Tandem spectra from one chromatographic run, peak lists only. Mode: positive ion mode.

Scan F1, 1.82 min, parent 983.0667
strong (>30%): 922.0173 923.0266
medium (5-30%): 403.4917 456.8284 632.9089 648.8808 698.8097 800.8110 829.9800 922.2548

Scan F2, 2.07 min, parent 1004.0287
strong (>30%): 943.9902
medium (5-30%): 481.9367 498.4940 532.6292 655.7606 726.8489 818.6594 945.0229 946.0082 949.1830

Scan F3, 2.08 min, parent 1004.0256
strong (>30%): 943.9958
medium (5-30%): 444.9177 458.8603 461.9690 553.0135 638.8422 727.5436 912.5314 922.0138 945.0071

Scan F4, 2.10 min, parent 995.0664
strong (>30%): 922.0032 923.0062
medium (5-30%): 373.9388 397.9213 406.4694 449.4776 523.8086 744.0972 750.7286 834.9175

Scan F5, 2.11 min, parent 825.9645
strong (>30%): 825.9736
medium (5-30%): 323.0392 461.9279 481.9111 662.8399 663.8741 670.8082 681.1118 726.8179 822.0190

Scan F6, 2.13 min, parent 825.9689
strong (>30%): 825.9690
medium (5-30%): 364.9980 536.7236 538.3460 557.9456 568.7257 581.0748 658.9372 673.8687 690.8727

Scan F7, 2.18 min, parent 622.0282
strong (>30%): 622.0260
medium (5-30%): 231.9465 287.9498 323.0266 349.8875 352.9363 398.9071 402.9713 407.1056 541.0128

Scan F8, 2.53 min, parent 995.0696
strong (>30%): 922.0103
medium (5-30%): 413.0200 554.9415 572.6827 597.6816 679.8920 820.5648 845.8286 923.0210 950.9586

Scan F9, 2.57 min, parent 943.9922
strong (>30%): 943.9932
medium (5-30%): 301.0675 502.7867 568.0407 707.0004 728.8399 754.2251 902.0102
weak (<5%): 398.4865 705.5446

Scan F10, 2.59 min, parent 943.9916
strong (>30%): 943.9900
medium (5-30%): 381.1081 414.8156 424.4837 442.4784 442.9924 498.4796 711.0536 752.9933 829.9233

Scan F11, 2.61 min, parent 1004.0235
strong (>30%): 301.0709 944.0013 944.9926
medium (5-30%): 279.0979 415.9408 498.4965 755.8043 776.8515 936.8386 944.2569

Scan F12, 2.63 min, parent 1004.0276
strong (>30%): 312.1509 764.5509 943.9927 944.9946
medium (5-30%): 301.0819 465.8447 490.1844 652.0449 808.7375 863.6216

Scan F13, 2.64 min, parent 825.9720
strong (>30%): 822.0245 825.9724
medium (5-30%): 185.0377 286.9560 343.9818 350.9102 486.7834 651.8471 662.7461 799.2493

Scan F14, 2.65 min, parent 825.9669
strong (>30%): 822.0190 825.9630
medium (5-30%): 620.7191 622.8190 623.4619 658.9332 693.9955 694.9678 749.0313 785.9988

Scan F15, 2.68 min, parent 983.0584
strong (>30%): 922.0060 944.0018
medium (5-30%): 438.0287 450.9813 514.8577 526.8301 741.7858 826.7099 843.9600 923.0197

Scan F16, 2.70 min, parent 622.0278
strong (>30%): 622.0323
medium (5-30%): 302.8604 304.7780 338.9786 354.8808 444.8383 472.8104 477.9841 518.9518 559.0161

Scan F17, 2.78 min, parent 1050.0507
strong (>30%): 922.0188
medium (5-30%): 464.1548 496.1820 506.0858 526.5005 532.0265 571.0237 881.9529 943.9841 997.0079

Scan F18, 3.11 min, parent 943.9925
strong (>30%): 943.9953
medium (5-30%): 424.4865 507.4901 902.9855
weak (<5%): 395.4858 657.9851 760.0690 770.7358 808.8737 816.7456

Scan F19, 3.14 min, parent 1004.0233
strong (>30%): 944.0018 944.9910
medium (5-30%): 199.0934 463.0200 520.3010 753.5860 790.7092 801.1087 846.8519 922.0208

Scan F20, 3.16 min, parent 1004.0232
strong (>30%): 943.9960 944.9944
medium (5-30%): 293.9401 328.2602 358.9377 630.8945 676.7607 720.4821 795.0672 946.0196

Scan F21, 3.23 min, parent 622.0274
strong (>30%): 622.0331
medium (5-30%): 399.9518 427.9313 461.1636 477.9862 478.3041 497.8488 540.0007 543.1166 607.9695

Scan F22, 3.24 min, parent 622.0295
strong (>30%): 540.0104 622.0251
medium (5-30%): 396.8431 398.8313 449.0310 457.0601 476.1783 529.7353 558.0444 595.2411

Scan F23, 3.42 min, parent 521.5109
strong (>30%): 189.0452 238.9155 309.8662 317.0182 336.9324 352.9468 433.9453 453.9587 468.8923 502.1071

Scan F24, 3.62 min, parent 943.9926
strong (>30%): 943.9965
medium (5-30%): 298.9217 317.0282 424.9771 439.0067 442.4817 442.9319 481.9925 498.5039 507.5078

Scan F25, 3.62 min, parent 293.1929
strong (>30%): 212.0943 230.1055 248.1200
medium (5-30%): 189.1185 191.2440 198.1187 231.1192 246.0959 257.1152 291.1588

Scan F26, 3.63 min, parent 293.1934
strong (>30%): 212.0955 230.1060 231.1107 248.1177 257.1123
medium (5-30%): 191.0439 202.9160 220.9669 239.1052 249.1167

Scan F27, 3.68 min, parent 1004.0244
strong (>30%): 943.9854 944.9957
medium (5-30%): 307.2001 450.8574 523.4957 535.7645 547.5165 616.6541 686.7289 732.9919

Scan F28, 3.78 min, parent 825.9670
strong (>30%): 822.0273 825.9772
medium (5-30%): 326.1743 515.2935 529.6776 533.2448 559.0778 651.6071 698.4998 822.9996

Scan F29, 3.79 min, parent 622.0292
strong (>30%): 622.0295
medium (5-30%): 248.9887 306.0196 359.0154 407.0353 465.9671 476.0242 540.0103 558.0443 620.0853

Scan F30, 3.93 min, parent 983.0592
strong (>30%): 922.0085 943.9907
medium (5-30%): 395.4528 430.7098 464.8759 525.9323 672.7055 695.6978 877.4327 923.0295

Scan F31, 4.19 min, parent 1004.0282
strong (>30%): 943.9913 944.9975
medium (5-30%): 395.8974 439.3003 441.9346 502.9935 545.0250 713.9906 724.8187 808.0111

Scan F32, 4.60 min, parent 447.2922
strong (>30%): 447.2958
medium (5-30%): 242.9966 259.0378 281.9796 284.8904 300.1465 346.8654 352.0438 400.9306 405.1573

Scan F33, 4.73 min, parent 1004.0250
strong (>30%): 944.0123
medium (5-30%): 314.7826 372.4185 373.9758 472.7631 550.9938 705.7897 731.5479 767.9816 944.9950

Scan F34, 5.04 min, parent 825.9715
strong (>30%): 825.9639
medium (5-30%): 409.8560 459.2743 507.2959 541.2349 606.7747 666.4956 697.9511 752.9469 822.0073

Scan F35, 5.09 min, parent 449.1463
strong (>30%): 337.0196 393.0918
medium (5-30%): 186.1280 201.0488 207.9301 272.9174 338.0168 340.0334 392.9024 409.0396

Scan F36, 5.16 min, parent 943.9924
strong (>30%): 943.9881
medium (5-30%): 424.4720 483.8130 504.9989 576.0813 581.8776 718.7724 768.8628 902.0179 922.2396

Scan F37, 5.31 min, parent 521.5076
strong (>30%): 214.9878 312.9610 353.1324 368.9727 379.4685 385.2284 388.4689 395.9934 480.9869 488.9211

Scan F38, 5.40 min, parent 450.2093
strong (>30%): 188.1447 330.1663 390.1899 450.2074
medium (5-30%): 174.0946 207.1532 248.8952 341.2348 346.8123 396.8184

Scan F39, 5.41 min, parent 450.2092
strong (>30%): 271.1461 330.1712 390.1907 391.1915 450.2107
medium (5-30%): 166.9334 210.1211 248.1638 270.1489 331.1888

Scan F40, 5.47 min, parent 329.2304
strong (>30%): 329.2271
medium (5-30%): 209.0204 228.9196 240.9257 240.9985 267.0475 270.0345 313.2044 327.0829

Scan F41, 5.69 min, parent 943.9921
strong (>30%): 943.9942
medium (5-30%): 389.3732 395.0419 433.4910 480.4681 559.2892 597.7432 604.5504 812.0804 902.0059

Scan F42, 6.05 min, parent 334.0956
strong (>30%): 249.0421 267.0637 285.0642 327.0535 334.0989
medium (5-30%): 245.0472 259.0441 294.9675 320.0561 332.2905

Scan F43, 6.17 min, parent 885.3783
strong (>30%): 825.3562 885.3718
medium (5-30%): 323.1632 368.3446 401.2410 412.1696 506.7741 714.5059 826.3638 881.0052

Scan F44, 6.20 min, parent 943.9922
strong (>30%): 415.0383 611.3217 665.3174 670.2632 700.3391 716.8187 717.1926 763.0443 813.5837 900.0524

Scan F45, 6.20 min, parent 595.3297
strong (>30%): 335.1540 353.1660
medium (5-30%): 188.9523 249.0302 317.1390 318.1452 353.2278 405.7059 539.2792 557.2935

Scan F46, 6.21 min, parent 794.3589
strong (>30%): 734.3365 794.3565
medium (5-30%): 279.1144 292.2041 293.2083 337.0015 459.9997 674.3012 674.3262 735.3317

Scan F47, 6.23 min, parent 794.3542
strong (>30%): 734.3323 794.3563
medium (5-30%): 292.2007 352.2266 494.2494 623.9873 674.3145 676.3174 735.3510 736.3455

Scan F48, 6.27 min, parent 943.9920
strong (>30%): 943.9934
medium (5-30%): 195.1245 254.8891 383.9609 477.1813 599.5912 665.0038 861.1794 922.0192 922.2239

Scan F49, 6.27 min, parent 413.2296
strong (>30%): 413.2328
medium (5-30%): 253.9556 263.0243 295.1942 322.8221 326.0191 341.1753 352.1392 363.2430 387.2676

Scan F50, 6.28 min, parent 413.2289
strong (>30%): 413.2272
medium (5-30%): 207.0674 243.0465 259.9615 285.8619 315.9128 364.8501 375.0913 378.8440 395.2254

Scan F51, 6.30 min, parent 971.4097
strong (>30%): 971.4069
medium (5-30%): 316.8831 469.2706 518.1338 529.0150 659.0919 669.9781 719.9045 780.8881 911.3834

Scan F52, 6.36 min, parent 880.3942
strong (>30%): 880.3915
medium (5-30%): 378.2362 494.1877 510.7318 584.7521 718.8842 760.3330 820.3765 821.3632 860.1520

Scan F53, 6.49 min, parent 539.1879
strong (>30%): 539.1859
medium (5-30%): 226.8098 228.1027 268.9332 281.1771 292.9079 316.1021 323.1928 357.1472 377.2378

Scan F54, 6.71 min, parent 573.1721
strong (>30%): 573.1741
medium (5-30%): 200.1529 233.0837 357.0209 381.0894
weak (<5%): 325.7433 357.1074 364.0769 376.2515 481.2056

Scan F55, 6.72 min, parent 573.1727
strong (>30%): 573.1744
medium (5-30%): 215.0687 229.1784 331.0256 376.9802 445.9595 448.8981 451.1359 471.1321
weak (<5%): 501.0722

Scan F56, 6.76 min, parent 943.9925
strong (>30%): 365.1342 943.9849
medium (5-30%): 282.2831 296.2179 626.9922 654.2056 687.0941 856.9959 865.0514 916.8940

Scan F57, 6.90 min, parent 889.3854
strong (>30%): 829.3536 830.3792 889.3842
medium (5-30%): 441.2382 455.1993 515.2394 623.9995 700.7832 715.4011 754.4325

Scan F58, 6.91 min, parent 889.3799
strong (>30%): 889.3840
medium (5-30%): 285.9726 388.2341 466.7979 563.4920 645.9100 796.3088 829.3646 830.3924 831.3922

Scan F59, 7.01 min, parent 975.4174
strong (>30%): 915.4151 975.4195
medium (5-30%): 474.2672 679.7579 696.2289 746.3683 856.3778 881.9594 916.3779 939.0305

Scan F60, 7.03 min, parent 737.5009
strong (>30%): 380.2382
medium (5-30%): 186.1142 198.9807 252.9836 356.7051 381.2444 436.2054 462.2313 521.1033 593.2520

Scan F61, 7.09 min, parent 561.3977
strong (>30%): 561.4012
medium (5-30%): 215.1039 331.0736 336.9152 339.0407 358.8464 378.9684 380.8627 393.2486 402.8804

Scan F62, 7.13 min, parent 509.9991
strong (>30%): 507.3288
medium (5-30%): 197.1306 216.1444 267.0548 294.9155 331.1529 332.1639 335.1942 407.0188 423.4901

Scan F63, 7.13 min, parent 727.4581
strong (>30%): 727.4602
medium (5-30%): 211.1148 300.9790 339.3008 362.8708 370.2799 388.2378 392.9359 541.2592 563.2892

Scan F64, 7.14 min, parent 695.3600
strong (>30%): 695.3669
medium (5-30%): 253.0216 275.1742 301.0923 371.1598 403.0349 495.1816 523.4712 524.4756 652.6077

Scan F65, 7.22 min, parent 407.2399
strong (>30%): 295.1138 347.2174 407.2440
medium (5-30%): 195.0999 235.0972 236.0927 282.0529 326.1786 357.1627 357.1953

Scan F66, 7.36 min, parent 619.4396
strong (>30%): 619.4424
medium (5-30%): 209.1104 278.9378 285.1424 331.1636 424.9082 455.9753 493.0195 505.9059 558.0110

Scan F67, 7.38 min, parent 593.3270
strong (>30%): 593.3295
weak (<5%): 294.1796 313.1804 337.1411 343.9993 358.9258 411.3408 434.7817 475.2891 557.2424

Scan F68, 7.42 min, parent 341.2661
strong (>30%): 341.2660
medium (5-30%): 186.8342 237.2230 257.2615 259.8035 286.0298 299.2035 312.2219 325.0856 325.2103

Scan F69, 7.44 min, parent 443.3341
strong (>30%): 181.1183 443.3391
medium (5-30%): 179.1055 182.1303 299.0401 301.2921 316.8426 325.2395 340.3250 355.0311

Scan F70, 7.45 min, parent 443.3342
strong (>30%): 443.3375
medium (5-30%): 208.0908 208.1362 250.8052 270.9454 284.2646 285.0670 340.3212 373.2452 378.1445

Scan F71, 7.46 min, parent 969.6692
strong (>30%): 969.6725
medium (5-30%): 290.2057 293.1807 387.8661 415.2090 478.8102 526.6673 605.2671 700.3404 869.1438

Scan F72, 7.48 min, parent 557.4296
strong (>30%): 290.2071 291.2185
medium (5-30%): 183.1020 233.0244 256.8958 289.2145 367.2236 386.8653 389.2189 477.0240

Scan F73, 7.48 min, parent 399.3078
strong (>30%): 399.3073
medium (5-30%): 194.0528 214.9008 224.1544 267.0901 291.2633 309.9984 315.1850 327.2282 348.2907

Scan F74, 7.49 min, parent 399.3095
strong (>30%): 399.3058
medium (5-30%): 165.0854 173.0773 194.0529 222.1489 313.0805 314.6961 321.3198 323.2181 339.2177

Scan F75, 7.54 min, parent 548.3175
strong (>30%): 234.1504 488.2968 548.3213
medium (5-30%): 184.0747 185.9873 207.1362 235.1536 252.1562 312.1733 376.2500

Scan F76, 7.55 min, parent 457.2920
strong (>30%): 457.2966
medium (5-30%): 209.1230 210.1232 250.8712 399.1310 404.1453
weak (<5%): 236.1249 287.9274 359.2380 455.2252

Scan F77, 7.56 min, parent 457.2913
strong (>30%): 457.2942
medium (5-30%): 224.1424 237.1483 262.9261 269.9799 289.1263 295.2597 325.2133 331.1327 415.0262

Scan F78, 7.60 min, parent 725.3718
strong (>30%): 605.3278 725.3713
medium (5-30%): 245.1175 273.1496 282.1579 324.1573 402.4288 545.3079 665.3687 666.3416

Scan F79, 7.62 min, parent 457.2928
strong (>30%): 457.2880
medium (5-30%): 209.1147 226.1595 227.1307 227.1583 399.1403 410.8114
weak (<5%): 208.1321 345.1850 357.0598

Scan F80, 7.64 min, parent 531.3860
strong (>30%): 531.3836
medium (5-30%): 233.0761 248.9920 251.1222 270.8797 281.1981 335.2277 381.1671 428.9633 495.2286

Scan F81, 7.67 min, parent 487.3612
strong (>30%): 487.3575
medium (5-30%): 193.1227 210.8860 215.0637 240.9399 246.1476 299.1920 375.1777 377.2082 425.2465

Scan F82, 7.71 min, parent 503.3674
strong (>30%): 179.1047 300.9268 312.2611 334.0932 364.9681 399.1873 445.0548 448.2745 501.3452 501.3802

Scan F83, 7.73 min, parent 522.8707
strong (>30%): 331.2062 389.2553 401.2051 469.3081 506.3379 521.3105
medium (5-30%): 273.1653 370.2852 429.2804 521.2496

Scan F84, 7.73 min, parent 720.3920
strong (>30%): 195.0016 720.3909
medium (5-30%): 308.7717 316.2194 346.2041 507.0558 523.4818 549.6619 661.3663 684.3964

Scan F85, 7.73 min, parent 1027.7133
strong (>30%): 1027.7103
medium (5-30%): 240.1732 330.1920 334.9091 369.2634 453.1400 613.2644 696.7100 921.6862 1023.4844

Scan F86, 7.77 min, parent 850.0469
strong (>30%): 808.0015
medium (5-30%): 299.2588 809.0128 810.0063
weak (<5%): 457.0993 786.4259 787.4440

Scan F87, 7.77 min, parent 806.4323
strong (>30%): 806.4312
medium (5-30%): 256.9546 372.2205 373.2286 482.9127 547.4954 626.3889 634.2829 746.4041 747.4560

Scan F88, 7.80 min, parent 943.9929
strong (>30%): 944.0049
medium (5-30%): 275.0841 352.9806 386.2895 429.2202 550.2970 563.5049 660.3720 701.8707 831.8620

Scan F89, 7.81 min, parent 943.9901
strong (>30%): 943.9932
medium (5-30%): 193.0160 371.7159 386.2863 434.8502 528.0015 588.1599 701.9356 772.1740 838.9950

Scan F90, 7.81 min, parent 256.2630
strong (>30%): 256.2599
medium (5-30%): 186.1848 191.0221 209.0931
weak (<5%): 215.2087

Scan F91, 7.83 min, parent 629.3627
strong (>30%): 629.3641
medium (5-30%): 202.9424 214.1621 233.1605 278.2285 325.2148 379.2147 406.2245 422.2621 494.8381

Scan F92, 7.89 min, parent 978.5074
strong (>30%): 978.5040
medium (5-30%): 324.1573 345.1760 405.9428 476.2989 510.2663 545.9963 616.1341 679.8463 918.4896

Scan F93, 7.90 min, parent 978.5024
strong (>30%): 978.4980
medium (5-30%): 424.2531 463.3151 518.8513 542.5996 634.3699 896.0934 918.4911 922.0371 959.7102

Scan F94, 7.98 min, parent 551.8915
strong (>30%): 340.3186 447.2917 497.2849
medium (5-30%): 188.0311 193.0306 289.9933 366.3458 371.2565 377.2550 531.5084

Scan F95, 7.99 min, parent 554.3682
strong (>30%): 554.3700
medium (5-30%): 195.1838 290.1358 340.3156 389.2701 448.2953 492.3169 505.3212 522.3281 552.3795

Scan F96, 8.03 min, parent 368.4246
strong (>30%): 368.4273
medium (5-30%): 203.1045 224.0446 229.1196 251.1385 256.2993 284.3020 317.9292 345.2308 348.1308

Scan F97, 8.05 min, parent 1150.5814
strong (>30%): 1150.5818
medium (5-30%): 190.9167 439.2086 531.7027 563.3298 565.4599 575.4852 576.5217 577.5008 967.3752

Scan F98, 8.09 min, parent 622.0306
strong (>30%): 622.0271
medium (5-30%): 265.1659 302.9313 305.2645 348.2209 363.0849 561.3552 573.2900 585.1530 619.0070

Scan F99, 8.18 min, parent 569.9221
strong (>30%): 291.1563 368.3527 369.3522 389.2552 447.2981 505.3365
medium (5-30%): 311.2960 313.1937 371.2372 561.3635

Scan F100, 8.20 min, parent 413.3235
strong (>30%): 413.3269
medium (5-30%): 172.0591 186.0915 274.1971 308.1761 397.2296 411.0480 411.2538
weak (<5%): 121.1214

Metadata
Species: Trachymyrmex septentrionalis fungus garden
Mass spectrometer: maXis
Sample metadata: method: C18 reversed phase, ESI, maXis Q-TOF; material: fungus garden; extract: dichloromethane/methanol
Title: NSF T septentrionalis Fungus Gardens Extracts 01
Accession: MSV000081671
